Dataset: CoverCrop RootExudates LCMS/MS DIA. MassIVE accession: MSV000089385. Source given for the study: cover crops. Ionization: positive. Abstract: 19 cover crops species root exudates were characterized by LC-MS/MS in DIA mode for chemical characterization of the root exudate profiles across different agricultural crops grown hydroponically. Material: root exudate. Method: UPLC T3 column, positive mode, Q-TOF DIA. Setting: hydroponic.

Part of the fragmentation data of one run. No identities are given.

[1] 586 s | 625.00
- 84.9600(6)
- 88.0760(4)
- 89.0599(3)
- 98.9616(4)
- 100.0763(3)
- 102.0917(4)
- 133.0866(7)
- 177.1123(4)
- 201.0470(7)
- 228.2329(71)
- 229.2364(11)
- 267.1214(4)
- 276.2335(3)
- 278.2479(3)
- 279.0939(7)
- 301.0765(3)
- 319.2231(4)
- 327.1420(7)
- 337.1804(3)
- 383.2043(100)
- 384.2082(19)
- 515.2621(7)
- 539.2834(7)
- 586.3613(6)
- 586.8618(4)
- 608.3733(19)
- 608.8755(11)
- 609.3770(4)

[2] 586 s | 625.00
- 84.9599(13)
- 88.0759(6)
- 89.0603(7)
- 98.9621(9)
- 100.0764(8)
- 133.0858(13)
- 177.1123(7)
- 201.0469(16)
- 228.2328(100)
- 229.2356(15)
- 276.2322(8)
- 278.2488(8)
- 279.0945(16)
- 301.0759(7)
- 319.2214(11)
- 321.2387(6)
- 327.1421(6)
- 337.1787(7)
- 383.2043(96)
- 384.2077(17)
- 471.9449(5)
- 515.2629(16)
- 539.2839(13)
- 586.3603(8)
- 601.3015(8)
- 608.3735(22)
- 608.8750(14)
- 609.3756(6)

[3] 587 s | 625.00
- 84.9601(23)
- 89.0604(11)
- 98.9620(14)
- 100.0761(13)
- 133.0866(23)
- 177.1125(10)
- 201.0477(32)
- 228.2331(100)
- 229.2362(13)
- 276.2330(12)
- 278.2487(12)
- 279.0943(27)
- 301.0762(11)
- 319.2234(20)
- 321.2392(10)
- 337.1808(13)
- 383.2049(71)
- 384.2090(12)
- 399.1794(11)
- 415.2114(12)
- 457.2729(10)
- 471.9473(14)
- 472.2820(10)
- 515.2629(28)
- 539.2847(19)
- 601.3004(14)
- 608.3740(25)
- 608.8748(13)

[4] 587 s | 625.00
- 84.9600(46)
- 98.9625(35)
- 100.0764(21)
- 124.0861(18)
- 133.0868(35)
- 177.1127(22)
- 201.0472(64)
- 228.2332(100)
- 264.2329(22)
- 276.2327(29)
- 278.2490(27)
- 279.0941(58)
- 290.2475(18)
- 301.0768(25)
- 319.2234(39)
- 321.2395(20)
- 337.1796(26)
- 383.2046(75)
- 399.1801(33)
- 415.2115(21)
- 471.9478(25)
- 486.9576(22)
- 501.2962(21)
- 515.2625(55)
- 516.2674(17)
- 539.2830(36)
- 601.3007(32)
- 608.3733(24)

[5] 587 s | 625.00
- 84.9602(63)
- 98.9622(42)
- 100.0760(37)
- 124.0862(25)
- 133.0851(32)
- 201.0472(82)
- 228.2327(61)
- 264.2322(26)
- 276.2329(34)
- 278.2488(32)
- 279.0945(82)
- 290.2488(23)
- 301.0764(35)
- 319.2236(51)
- 321.2389(29)
- 337.1793(33)
- 353.2095(31)
- 371.1638(25)
- 383.2054(77)
- 399.1790(48)
- 415.2105(41)
- 471.9486(27)
- 486.9574(27)
- 501.2980(34)
- 515.2623(100)
- 516.2668(32)
- 539.2841(47)
- 601.2989(34)

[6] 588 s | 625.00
- 84.9601(50)
- 98.9619(38)
- 100.0759(28)
- 124.0869(19)
- 133.0855(25)
- 201.0472(62)
- 228.2323(28)
- 264.2324(24)
- 276.2326(28)
- 278.2485(33)
- 279.0940(69)
- 290.2488(20)
- 301.0757(28)
- 319.2230(44)
- 321.2408(25)
- 337.1794(23)
- 353.2101(38)
- 371.1631(20)
- 383.2052(41)
- 399.1797(50)
- 415.2096(35)
- 486.9576(19)
- 501.2973(28)
- 515.2620(100)
- 515.9717(19)
- 516.2664(24)
- 539.2828(34)
- 601.3004(25)

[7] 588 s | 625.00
- 84.9599(46)
- 95.0861(15)
- 98.9623(35)
- 100.0763(24)
- 124.0880(17)
- 133.0866(19)
- 201.0468(61)
- 264.2332(19)
- 276.2327(24)
- 278.2488(27)
- 279.0937(57)
- 290.2494(21)
- 301.0751(23)
- 319.2226(36)
- 321.2405(22)
- 337.1806(21)
- 353.2103(49)
- 371.1658(18)
- 383.2054(33)
- 399.1794(45)
- 415.2098(30)
- 501.2938(20)
- 515.2617(100)
- 515.9720(16)
- 516.2666(25)
- 516.3046(17)
- 539.2843(31)
- 601.3000(18)

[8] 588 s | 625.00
- 84.9599(49)
- 98.9622(35)
- 100.0761(25)
- 124.0875(17)
- 201.0469(64)
- 264.2325(18)
- 276.2321(24)
- 278.2484(29)
- 279.0946(63)
- 288.2344(14)
- 290.2477(21)
- 301.0753(26)
- 319.2243(41)
- 321.2413(26)
- 337.1787(19)
- 353.2092(47)
- 371.1626(18)
- 383.2041(27)
- 399.1790(50)
- 415.2088(25)
- 456.2706(15)
- 501.2961(18)
- 515.2625(100)
- 515.9708(20)
- 516.2667(29)
- 530.6482(15)
- 539.2832(31)
- 601.2973(15)

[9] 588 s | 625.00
- 84.9600(46)
- 98.9620(38)
- 100.0763(29)
- 124.0875(18)
- 201.0472(62)
- 229.1430(15)
- 264.2334(18)
- 276.2337(27)
- 278.2491(31)
- 279.0939(76)
- 288.2318(15)
- 290.2470(17)
- 301.0763(29)
- 319.2238(41)
- 321.2411(27)
- 337.1797(21)
- 351.1950(15)
- 353.2091(51)
- 371.1630(18)
- 383.2062(26)
- 399.1790(60)
- 415.2097(22)
- 478.2820(15)
- 501.2961(14)
- 515.2619(100)
- 516.2637(23)
- 539.2845(28)
- 601.3009(17)

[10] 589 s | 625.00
- 84.9600(50)
- 98.9619(38)
- 100.0760(27)
- 100.9577(16)
- 124.0878(18)
- 201.0467(62)
- 264.2331(19)
- 276.2314(21)
- 278.2493(33)
- 279.0945(64)
- 290.2484(23)
- 297.2299(15)
- 301.0769(23)
- 319.2237(43)
- 321.2398(25)
- 337.1796(19)
- 351.1964(19)
- 353.2102(45)
- 371.1644(18)
- 383.2066(27)
- 399.1794(59)
- 411.0946(24)
- 415.2110(15)
- 478.2827(20)
- 515.2628(100)
- 516.2648(22)
- 539.2844(25)
- 601.2997(19)

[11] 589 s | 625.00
- 84.9600(65)
- 98.9619(50)
- 100.0756(32)
- 124.0871(23)
- 201.0471(82)
- 229.1414(19)
- 264.2332(27)
- 276.2343(35)
- 278.2487(43)
- 279.0938(87)
- 280.0997(19)
- 290.2492(30)
- 301.0756(37)
- 319.2220(65)
- 321.2390(40)
- 337.1795(24)
- 351.1953(25)
- 353.2087(38)
- 371.1617(24)
- 383.2074(28)
- 399.1789(69)
- 411.0943(56)
- 412.0970(21)
- 478.2817(24)
- 515.2614(100)
- 516.2658(27)
- 539.2833(23)
- 601.2982(25)

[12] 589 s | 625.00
- 84.9599(57)
- 98.9622(46)
- 100.0762(30)
- 100.9568(18)
- 124.0870(21)
- 201.0469(71)
- 264.2335(23)
- 276.2325(26)
- 278.2484(40)
- 279.0941(77)
- 290.2488(26)
- 301.0761(29)
- 319.2229(53)
- 321.2396(39)
- 337.1784(20)
- 351.1951(23)
- 353.2084(26)
- 371.1643(21)
- 383.2054(21)
- 399.1792(57)
- 411.0946(100)
- 412.0953(35)
- 413.0924(22)
- 500.2967(20)
- 515.2620(97)
- 516.2658(26)
- 539.2852(20)
- 601.3005(22)

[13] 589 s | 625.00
- 84.9601(45)
- 98.9619(30)
- 100.0763(21)
- 100.9569(12)
- 124.0878(13)
- 201.0468(54)
- 207.0331(15)
- 264.2321(15)
- 276.2322(19)
- 278.2483(27)
- 279.0942(59)
- 281.0526(19)
- 288.2339(14)
- 290.2498(21)
- 301.0772(25)
- 319.2238(39)
- 321.2400(24)
- 337.1804(12)
- 351.1926(14)
- 371.1628(13)
- 383.2056(15)
- 399.1795(32)
- 411.0947(100)
- 412.0947(36)
- 413.0930(22)
- 500.2946(16)
- 515.2618(81)
- 516.2643(20)

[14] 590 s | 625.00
- 84.9602(26)
- 98.9620(21)
- 100.0762(15)
- 124.0873(10)
- 201.0473(39)
- 207.0327(12)
- 229.1429(8)
- 264.2314(9)
- 276.2327(10)
- 278.2484(17)
- 279.0942(42)
- 281.0515(18)
- 288.2334(8)
- 290.2494(14)
- 301.0763(16)
- 319.2225(26)
- 320.2283(8)
- 321.2404(17)
- 337.1783(8)
- 351.1951(10)
- 371.1645(9)
- 383.2069(9)
- 399.1789(16)
- 411.0944(100)
- 412.0952(34)
- 413.0920(22)
- 515.2622(63)
- 516.2659(15)

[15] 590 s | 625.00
- 84.9603(23)
- 98.9617(15)
- 100.0765(13)
- 100.9577(7)
- 124.0882(8)
- 201.0468(31)
- 207.0330(16)
- 229.1414(6)
- 264.2340(7)
- 267.0010(7)
- 276.2341(10)
- 278.2479(14)
- 279.0938(32)
- 280.0977(6)
- 281.0523(21)
- 290.2488(10)
- 301.0770(15)
- 319.2229(19)
- 321.2400(13)
- 351.1940(7)
- 371.1635(7)
- 383.2036(6)
- 399.1805(12)
- 411.0946(100)
- 412.0945(34)
- 413.0927(22)
- 515.2621(57)
- 516.2661(14)

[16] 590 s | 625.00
- 84.9596(16)
- 98.9621(14)
- 100.0761(9)
- 124.0868(5)
- 172.1705(12)
- 201.0474(28)
- 207.0327(13)
- 260.1443(5)
- 264.2332(6)
- 267.0008(8)
- 276.2330(8)
- 278.2478(11)
- 279.0946(29)
- 281.0520(19)
- 290.2486(9)
- 301.0763(11)
- 319.2226(15)
- 321.2415(11)
- 351.1974(8)
- 371.1631(6)
- 399.1790(7)
- 411.0944(100)
- 412.0950(34)
- 413.0926(22)
- 414.0934(6)
- 497.2744(6)
- 515.2625(50)
- 516.2666(14)

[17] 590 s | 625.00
- 84.9601(17)
- 98.9621(14)
- 100.0759(8)
- 100.9573(5)
- 124.0868(6)
- 172.1704(20)
- 201.0471(23)
- 207.0331(14)
- 254.2480(7)
- 260.1441(5)
- 266.9997(7)
- 276.2327(7)
- 278.2486(11)
- 279.0949(23)
- 281.0520(17)
- 290.2478(8)
- 301.0763(8)
- 319.2227(13)
- 321.2401(9)
- 351.1972(7)
- 376.2950(6)
- 411.0946(100)
- 412.0947(34)
- 413.0930(22)
- 414.0934(5)
- 497.2740(7)
- 515.2619(43)
- 516.2665(10)

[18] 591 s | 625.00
- 84.9599(15)
- 98.9615(13)
- 100.0756(8)
- 124.0881(7)
- 172.1704(32)
- 201.0469(19)
- 207.0328(13)
- 254.2488(11)
- 260.1446(6)
- 266.9998(6)
- 276.2329(7)
- 278.2482(11)
- 279.0948(22)
- 281.0516(17)
- 290.2482(8)
- 301.0767(8)
- 319.2230(15)
- 321.2402(10)
- 351.1924(5)
- 371.1649(6)
- 376.2948(9)
- 382.2490(6)
- 411.0945(100)
- 412.0946(33)
- 413.0917(23)
- 497.2742(7)
- 515.2621(36)
- 516.2662(9)

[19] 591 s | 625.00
- 84.9603(18)
- 98.9617(14)
- 100.0760(10)
- 100.9576(5)
- 124.0868(6)
- 172.1702(46)
- 201.0469(25)
- 207.0331(12)
- 254.2488(17)
- 260.1447(6)
- 266.9995(6)
- 276.2319(7)
- 278.2489(12)
- 279.0939(24)
- 281.0517(15)
- 290.2468(8)
- 301.0765(11)
- 319.2227(16)
- 321.2390(11)
- 351.1964(7)
- 371.1635(6)
- 376.2943(15)
- 411.0938(100)
- 412.0946(36)
- 413.0920(22)
- 497.2722(8)
- 515.2619(33)
- 516.2650(8)

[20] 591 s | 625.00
- 69.9948(6)
- 84.9600(19)
- 98.9622(15)
- 100.0765(11)
- 100.9571(6)
- 124.0875(7)
- 172.1703(57)
- 201.0475(28)
- 207.0330(12)
- 254.2489(22)
- 260.1447(6)
- 266.9997(7)
- 276.2331(8)
- 278.2477(13)
- 279.0947(29)
- 281.0533(17)
- 290.2494(11)
- 301.0766(11)
- 319.2228(20)
- 321.2396(11)
- 371.1621(6)
- 376.2936(20)
- 411.0946(100)
- 412.0956(33)
- 413.0930(22)
- 497.2749(8)
- 515.2622(27)
- 516.2674(8)

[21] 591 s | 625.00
- 84.9602(25)
- 98.9624(19)
- 100.0762(14)
- 100.9568(7)
- 124.0882(9)
- 172.1701(80)
- 201.0470(30)
- 207.0329(17)
- 254.2484(25)
- 264.2330(7)
- 267.0002(7)
- 276.2325(11)
- 278.2483(17)
- 279.0942(37)
- 281.0518(18)
- 288.2338(7)
- 290.2483(12)
- 301.0769(13)
- 319.2227(28)
- 321.2409(13)
- 351.1953(9)
- 376.2941(28)
- 411.0942(100)
- 412.0951(36)
- 413.0919(22)
- 497.2741(12)
- 515.2622(29)
- 516.2665(9)

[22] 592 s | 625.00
- 69.9945(8)
- 84.9601(29)
- 98.9615(22)
- 100.0762(15)
- 124.0870(10)
- 172.1703(74)
- 201.0464(32)
- 207.0336(13)
- 229.1413(8)
- 254.2490(25)
- 276.2323(10)
- 278.2486(22)
- 279.0940(37)
- 281.0528(18)
- 283.2229(8)
- 290.2487(14)
- 301.0767(15)
- 319.2236(31)
- 321.2407(15)
- 351.1938(9)
- 371.1644(9)
- 376.2938(26)
- 411.0944(100)
- 412.0943(33)
- 413.0921(21)
- 497.2712(11)
- 515.2625(32)
- 516.2643(8)

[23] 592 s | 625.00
- 84.9601(35)
- 98.9619(33)
- 100.0758(22)
- 100.9575(11)
- 124.0869(12)
- 172.1705(68)
- 201.0469(47)
- 207.0332(13)
- 254.2483(27)
- 276.2332(15)
- 278.2486(26)
- 279.0940(49)
- 281.0523(16)
- 283.2238(15)
- 290.2484(21)
- 301.0766(21)
- 319.2234(40)
- 321.2404(18)
- 351.1945(13)
- 371.1644(12)
- 376.2950(30)
- 411.0943(100)
- 412.0944(33)
- 413.0932(22)
- 497.2754(16)
- 515.2617(38)
- 516.2665(12)
- 589.3148(14)

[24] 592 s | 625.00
- 69.9944(14)
- 84.9599(54)
- 98.9619(41)
- 100.0763(30)
- 100.9581(18)
- 124.0874(17)
- 172.1696(53)
- 201.0470(57)
- 254.2492(21)
- 276.2359(19)
- 278.2490(37)
- 279.0938(67)
- 281.0517(15)
- 283.2232(26)
- 290.2480(25)
- 301.0766(28)
- 319.2237(59)
- 321.2383(22)
- 351.1948(14)
- 355.2462(20)
- 371.1605(15)
- 376.2951(27)
- 411.0947(100)
- 412.0952(31)
- 413.0911(21)
- 497.2711(16)
- 515.2625(49)
- 589.3154(27)

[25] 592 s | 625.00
- 84.9600(71)
- 95.0861(19)
- 98.9621(60)
- 100.0760(43)
- 100.9576(23)
- 124.0870(24)
- 172.1704(44)
- 201.0464(82)
- 229.1427(19)
- 254.2492(21)
- 276.2329(22)
- 278.2487(50)
- 279.0941(100)
- 283.2239(32)
- 288.2329(19)
- 290.2484(40)
- 301.0766(46)
- 307.2108(19)
- 319.2236(79)
- 321.2384(27)
- 351.1942(24)
- 355.2466(40)
- 371.1641(24)
- 411.0942(92)
- 412.0940(30)
- 497.2727(24)
- 515.2626(63)
- 589.3145(34)

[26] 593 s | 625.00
- 84.9597(69)
- 95.0865(20)
- 98.9620(59)
- 100.0765(38)
- 100.9578(25)
- 124.0872(29)
- 172.1698(26)
- 201.0470(97)
- 264.2336(20)
- 276.2331(26)
- 278.2486(52)
- 279.0942(100)
- 283.2229(30)
- 288.2328(20)
- 290.2491(43)
- 301.0763(45)
- 319.2242(86)
- 320.2300(19)
- 321.2396(28)
- 355.2462(50)
- 371.1660(29)
- 411.0942(52)
- 412.0961(21)
- 429.2263(18)
- 497.2745(20)
- 515.2635(56)
- 563.5050(20)
- 589.3161(39)

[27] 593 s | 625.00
- 69.9939(20)
- 84.9600(83)
- 95.0862(21)
- 98.9620(64)
- 100.0757(40)
- 100.9571(26)
- 124.0873(26)
- 124.9649(18)
- 201.0472(80)
- 276.2329(27)
- 278.2487(60)
- 279.0938(96)
- 283.2235(28)
- 288.2330(21)
- 290.2478(45)
- 301.0765(40)
- 319.2233(100)
- 320.2277(19)
- 321.2380(36)
- 351.1945(26)
- 355.2450(60)
- 371.1620(26)
- 411.0936(29)
- 497.2740(20)
- 501.2625(18)
- 515.2607(47)
- 563.5040(21)
- 589.3159(35)

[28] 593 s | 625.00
- 69.9940(16)
- 84.9600(66)
- 95.0862(19)
- 98.9620(52)
- 100.0765(32)
- 100.9579(23)
- 124.0876(25)
- 124.9653(21)
- 201.0470(100)
- 229.1435(17)
- 276.2337(19)
- 278.2483(56)
- 279.0941(96)
- 280.0981(17)
- 283.2255(22)
- 288.2340(18)
- 290.2480(32)
- 297.2243(20)
- 301.0769(38)
- 319.2235(80)
- 320.2290(19)
- 321.2390(28)
- 351.1973(26)
- 355.2452(48)
- 371.1629(26)
- 497.2747(18)
- 515.2634(32)
- 589.3135(20)

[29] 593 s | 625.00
- 84.9600(70)
- 98.9620(58)
- 100.0767(36)
- 100.9578(22)
- 124.0879(25)
- 201.0466(93)
- 229.1420(17)
- 276.2334(25)
- 278.2486(51)
- 279.0949(100)
- 283.2233(18)
- 288.2333(16)
- 290.2487(40)
- 297.2296(25)
- 301.0762(43)
- 304.3007(24)
- 307.2095(17)
- 319.2231(92)
- 320.2276(17)
- 321.2392(28)
- 351.1964(27)
- 355.2455(42)
- 371.1642(27)
- 386.3781(33)
- 390.2983(21)
- 497.2744(24)
- 515.2618(25)
- 563.5071(18)

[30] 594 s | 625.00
- 84.9597(70)
- 95.0860(24)
- 98.9619(69)
- 100.0768(45)
- 100.9572(24)
- 124.0868(28)
- 124.9652(26)
- 201.0465(95)
- 276.2343(27)
- 278.2489(64)
- 279.0935(100)
- 283.2218(24)
- 290.2473(42)
- 297.2243(20)
- 301.0758(44)
- 304.3008(47)
- 307.2075(19)
- 319.2230(99)
- 320.2300(24)
- 321.2385(33)
- 351.1934(24)
- 355.2476(33)
- 371.1640(31)
- 386.3793(84)
- 387.3823(20)
- 390.2994(43)
- 497.2714(28)
- 545.2886(20)

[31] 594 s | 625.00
- 69.9940(16)
- 84.9601(67)
- 95.0857(18)
- 98.9616(58)
- 100.0761(35)
- 100.9577(22)
- 124.0879(26)
- 124.9644(19)
- 201.0469(83)
- 276.2330(21)
- 278.2487(54)
- 279.0944(84)
- 283.2223(18)
- 290.2485(39)
- 301.0757(37)
- 304.3001(59)
- 319.2229(87)
- 320.2304(20)
- 321.2370(26)
- 327.2510(17)
- 351.1929(19)
- 355.2460(17)
- 371.1634(28)
- 386.3784(100)
- 387.3816(25)
- 390.2973(35)
- 497.2738(27)
- 545.2893(23)

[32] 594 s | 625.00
- 84.9599(54)
- 95.0861(16)
- 98.9616(47)
- 100.0762(34)
- 100.9584(19)
- 124.0874(20)
- 201.0471(64)
- 229.1416(16)
- 250.1773(23)
- 276.2328(16)
- 278.2479(42)
- 279.0939(72)
- 283.2242(15)
- 290.2483(30)
- 301.0773(34)
- 304.2998(58)
- 319.2227(79)
- 320.2307(15)
- 321.2384(19)
- 327.2500(15)
- 351.1969(18)
- 371.1641(24)
- 386.3783(100)
- 387.3812(24)
- 390.2989(41)
- 399.2734(18)
- 497.2726(20)
- 545.2855(20)

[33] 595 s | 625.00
- 69.9943(15)
- 84.9600(62)
- 98.9615(50)
- 100.0761(33)
- 100.9580(22)
- 124.0870(23)
- 201.0467(69)
- 229.1420(17)
- 250.1790(27)
- 276.2333(15)
- 278.2480(50)
- 279.0942(84)
- 290.2487(39)
- 297.2294(20)
- 301.0752(34)
- 304.3010(63)
- 319.2236(84)
- 320.2297(19)
- 321.2394(21)
- 327.2503(24)
- 351.1953(21)
- 371.1635(21)
- 386.3788(100)
- 387.3824(30)
- 390.2978(39)
- 399.2728(35)
- 497.2725(20)
- 545.2883(29)

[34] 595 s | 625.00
- 69.9941(18)
- 84.9601(61)
- 95.0856(18)
- 98.9617(56)
- 100.0763(33)
- 100.9576(22)
- 124.0873(22)
- 201.0469(70)
- 229.1410(16)
- 250.1780(30)
- 278.2484(51)
- 279.0935(87)
- 290.2479(36)
- 297.2274(18)
- 301.0756(34)
- 304.3002(56)
- 319.2233(100)
- 320.2298(23)
- 321.2374(22)
- 327.2498(30)
- 371.1637(24)
- 386.3789(89)
- 387.3812(23)
- 390.2976(32)
- 399.2726(57)
- 497.2740(18)
- 545.2889(31)
- 589.3157(23)

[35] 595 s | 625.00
- 84.9602(63)
- 98.9619(54)
- 100.0762(36)
- 100.9574(22)
- 105.0706(18)
- 124.0880(26)
- 201.0471(96)
- 228.2329(23)
- 250.1768(23)
- 276.2327(18)
- 278.2498(59)
- 279.0943(100)
- 280.0983(19)
- 290.2481(40)
- 301.0765(43)
- 304.3009(51)
- 311.2948(23)
- 319.2242(100)
- 320.2285(23)
- 321.2375(25)
- 327.2508(42)
- 371.1639(28)
- 386.3790(77)
- 387.3821(20)
- 390.2982(29)
- 399.2720(86)
- 545.2878(31)
- 589.3138(43)

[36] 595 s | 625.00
- 69.9943(19)
- 84.9605(52)
- 98.9617(51)
- 100.0764(31)
- 100.9571(19)
- 124.0875(18)
- 201.0468(60)
- 228.2325(32)
- 250.1766(17)
- 278.2483(49)
- 279.0940(67)
- 290.2486(35)
- 301.0763(27)
- 304.3006(32)
- 311.2949(26)
- 319.2248(93)
- 320.2282(23)
- 321.2384(26)
- 324.3268(32)
- 327.2511(40)
- 351.1956(16)
- 371.1640(23)
- 386.3794(42)
- 399.2725(100)
- 400.2743(18)
- 545.2886(21)
- 589.3146(49)
- 590.3214(19)

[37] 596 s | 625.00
- 84.9601(57)
- 95.0859(16)
- 98.9621(53)
- 100.0763(34)
- 100.9576(22)
- 105.0700(17)
- 124.0872(18)
- 201.0469(69)
- 228.2327(45)
- 229.1407(14)
- 278.2484(43)
- 279.0944(75)
- 290.2484(38)
- 301.0771(30)
- 304.3014(29)
- 311.2949(32)
- 319.2237(97)
- 320.2284(21)
- 321.2390(23)
- 324.3269(47)
- 327.2516(40)
- 371.1637(20)
- 386.3798(26)
- 399.2726(100)
- 400.2758(16)
- 545.2882(16)
- 589.3137(69)
- 590.3207(24)

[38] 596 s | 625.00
- 84.9600(47)
- 98.9617(50)
- 100.0771(29)
- 100.9573(18)
- 105.0704(18)
- 124.0878(20)
- 124.9650(13)
- 201.0466(64)
- 228.2330(44)
- 229.1421(15)
- 278.2472(42)
- 279.0943(69)
- 290.2472(34)
- 297.2291(16)
- 301.0761(33)
- 304.3016(16)
- 311.2944(28)
- 319.2239(100)
- 320.2289(21)
- 321.2384(22)
- 324.3266(50)
- 327.2505(37)
- 371.1639(19)
- 399.2719(80)
- 400.2763(16)
- 444.4060(14)
- 589.3143(71)
- 590.3171(25)

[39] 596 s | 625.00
- 84.9599(51)
- 98.9618(44)
- 100.0761(29)
- 100.9573(16)
- 105.0702(19)
- 124.0872(18)
- 124.9655(14)
- 133.0854(15)
- 201.0467(68)
- 228.2338(44)
- 229.1415(15)
- 278.2487(49)
- 279.0941(65)
- 290.2487(34)
- 297.2321(18)
- 301.0766(27)
- 302.2486(14)
- 304.3001(14)
- 311.2950(22)
- 319.2240(100)
- 320.2292(20)
- 321.2396(22)
- 324.3269(65)
- 327.2502(41)
- 371.1624(17)
- 399.2726(69)
- 589.3140(76)
- 590.3181(26)

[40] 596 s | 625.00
- 84.9598(40)
- 98.9619(40)
- 100.0763(26)
- 100.9570(14)
- 105.0699(22)
- 124.0869(17)
- 133.0856(16)
- 201.0471(58)
- 228.2326(29)
- 229.1416(13)
- 278.2486(39)
- 279.0945(60)
- 290.2488(32)
- 301.0753(26)
- 311.2961(18)
- 319.2241(100)
- 320.2303(20)
- 321.2391(17)
- 324.3268(57)
- 327.2502(30)
- 341.2121(14)
- 371.1632(15)
- 399.2727(43)
- 443.3003(14)
- 482.2557(16)
- 504.2702(13)
- 589.3137(57)
- 590.3180(20)

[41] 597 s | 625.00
- 84.9601(40)
- 98.9617(39)
- 100.0759(24)
- 100.9576(14)
- 105.0701(27)
- 124.0868(16)
- 133.0860(15)
- 201.0469(59)
- 228.2335(23)
- 278.2491(41)
- 279.0949(61)
- 290.2483(29)
- 297.2319(15)
- 301.0760(29)
- 319.2245(100)
- 320.2287(20)
- 321.2390(20)
- 324.3261(44)
- 327.2507(28)
- 341.2105(14)
- 371.1642(14)
- 399.2712(23)
- 443.2976(22)
- 482.2571(21)
- 482.7589(13)
- 504.2689(18)
- 526.2830(18)
- 589.3147(39)

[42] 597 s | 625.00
- 84.9599(41)
- 98.9618(39)
- 100.0758(21)
- 100.9574(17)
- 105.0702(36)
- 124.0868(16)
- 133.0868(19)
- 201.0470(49)
- 278.2487(42)
- 279.0938(56)
- 290.2488(29)
- 301.0759(24)
- 319.2239(100)
- 320.2271(20)
- 321.2380(17)
- 324.3263(31)
- 327.2507(22)
- 371.1626(14)
- 399.2728(14)
- 443.2988(40)
- 482.2560(24)
- 482.7565(15)
- 504.2686(34)
- 504.7730(18)
- 526.2825(25)
- 526.7833(16)
- 548.2940(17)
- 589.3155(26)

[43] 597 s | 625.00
- 84.9600(38)
- 98.9615(36)
- 100.0756(20)
- 100.9569(14)
- 105.0701(42)
- 124.0874(15)
- 133.0866(18)
- 201.0471(52)
- 225.1303(13)
- 278.2484(37)
- 279.0932(54)
- 290.2486(31)
- 301.0766(26)
- 319.2247(100)
- 320.2280(18)
- 321.2390(19)
- 324.3270(21)
- 327.2505(26)
- 443.2990(56)
- 482.2558(22)
- 504.2688(33)
- 504.7702(20)
- 526.2821(37)
- 526.7842(22)
- 548.2952(30)
- 548.7961(19)
- 570.3085(19)
- 589.3156(14)

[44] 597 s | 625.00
- 84.9602(41)
- 98.9618(39)
- 100.0763(22)
- 100.9576(15)
- 105.0702(47)
- 133.0869(23)
- 201.0470(53)
- 278.2482(39)
- 279.0937(55)
- 290.2486(32)
- 301.0761(22)
- 319.2246(100)
- 320.2272(21)
- 321.2388(16)
- 324.3271(17)
- 327.2505(23)
- 443.2989(75)
- 444.3030(15)
- 482.2567(22)
- 504.2697(38)
- 504.7708(21)
- 526.2825(50)
- 526.7832(25)
- 548.2946(41)
- 548.7972(27)
- 570.3087(30)
- 570.8112(20)
- 592.3216(19)

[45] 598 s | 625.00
- 84.9600(42)
- 98.9622(37)
- 100.0766(23)
- 105.0706(50)
- 124.0873(16)
- 133.0860(21)
- 201.0468(47)
- 278.2480(31)
- 279.0945(55)
- 290.2481(28)
- 301.0756(23)
- 319.2244(100)
- 320.2292(17)
- 321.2395(16)
- 327.2517(24)
- 443.2988(85)
- 482.2562(17)
- 504.2701(34)
- 504.7712(16)
- 526.2833(52)
- 526.7843(27)
- 548.2964(50)
- 548.7972(33)
- 570.3094(46)
- 570.8115(27)
- 592.3229(30)
- 592.8221(18)
- 614.3351(20)

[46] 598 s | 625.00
- 84.9599(38)
- 98.9616(38)
- 100.0765(25)
- 100.9579(20)
- 105.0702(58)
- 124.0868(18)
- 133.0859(24)
- 201.0471(54)
- 278.2480(37)
- 279.0948(63)
- 290.2482(29)
- 301.0766(28)
- 319.2241(100)
- 320.2289(22)
- 327.2492(26)
- 443.2979(88)
- 444.3042(19)
- 504.2685(28)
- 526.2821(54)
- 526.7839(30)
- 548.2956(62)
- 548.7984(35)
- 570.3095(59)
- 570.8099(33)
- 592.3226(42)
- 592.8235(29)
- 614.3358(30)
- 614.8348(19)

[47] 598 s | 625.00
- 84.9598(43)
- 98.9620(48)
- 100.0761(25)
- 105.0702(65)
- 133.0869(33)
- 177.1126(20)
- 201.0467(64)
- 278.2488(42)
- 279.0941(71)
- 290.2483(34)
- 301.0768(28)
- 319.2243(100)
- 321.2397(22)
- 324.3275(22)
- 327.2502(33)
- 443.2994(83)
- 504.2671(24)
- 526.2826(44)
- 526.7822(22)
- 548.2950(63)
- 548.7973(39)
- 570.3090(69)
- 570.8106(39)
- 571.3120(20)
- 592.3235(56)
- 592.8228(33)
- 614.3347(44)
- 614.8375(31)

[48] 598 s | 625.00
- 84.9600(54)
- 98.9621(57)
- 100.0764(31)
- 105.0704(77)
- 133.0867(43)
- 201.0468(72)
- 225.1281(23)
- 278.2486(48)
- 279.0940(75)
- 290.2495(40)
- 301.0769(34)
- 319.2238(100)
- 320.2289(24)
- 321.2383(27)
- 324.3260(42)
- 327.2492(33)
- 443.2991(69)
- 487.3259(40)
- 526.2815(39)
- 526.7845(24)
- 548.2948(56)
- 548.7979(34)
- 570.3085(77)
- 570.8102(43)
- 592.3214(65)
- 592.8218(46)
- 614.3351(66)
- 614.8361(39)

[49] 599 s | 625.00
- 84.9604(59)
- 98.9622(59)
- 100.0760(36)
- 105.0704(79)
- 133.0872(54)
- 201.0470(75)
- 278.2487(55)
- 279.0943(81)
- 290.2484(50)
- 301.0757(36)
- 319.2242(100)
- 321.2386(32)
- 324.3269(96)
- 327.2507(39)
- 371.2786(27)
- 443.2986(43)
- 487.3242(63)
- 504.2697(28)
- 526.2816(34)
- 548.2944(48)
- 548.7969(31)
- 570.3078(63)
- 570.8105(39)
- 592.3216(69)
- 592.8228(46)
- 593.3254(25)
- 614.3347(67)
- 614.8389(50)

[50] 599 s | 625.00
- 84.9602(47)
- 98.9615(50)
- 100.0767(29)
- 105.0701(65)
- 133.0861(40)
- 177.1126(23)
- 201.0467(64)
- 225.1282(21)
- 278.2490(51)
- 279.0941(66)
- 290.2489(35)
- 301.0770(32)
- 319.2238(61)
- 324.3267(100)
- 325.3304(22)
- 327.2495(36)
- 482.2556(26)
- 487.3246(70)
- 504.2701(30)
- 526.2824(31)
- 529.3629(21)
- 548.2966(35)
- 570.3071(36)
- 570.8110(26)
- 592.3209(42)
- 592.8245(33)
- 614.3340(47)
- 614.8365(30)

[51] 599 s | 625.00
- 84.9601(31)
- 98.9620(33)
- 100.0767(21)
- 105.0702(48)
- 133.0867(28)
- 201.0468(44)
- 278.2479(28)
- 279.0943(42)
- 290.2488(21)
- 301.0763(18)
- 319.2230(39)
- 324.3263(100)
- 325.3308(20)
- 327.2512(21)
- 482.2555(30)
- 487.3253(57)
- 504.2704(35)
- 504.7737(21)
- 526.2820(32)
- 529.3649(23)
- 548.2952(21)
- 548.7968(16)
- 570.3089(25)
- 570.8105(17)
- 592.3226(29)
- 592.8251(16)
- 614.3340(27)
- 614.8353(17)
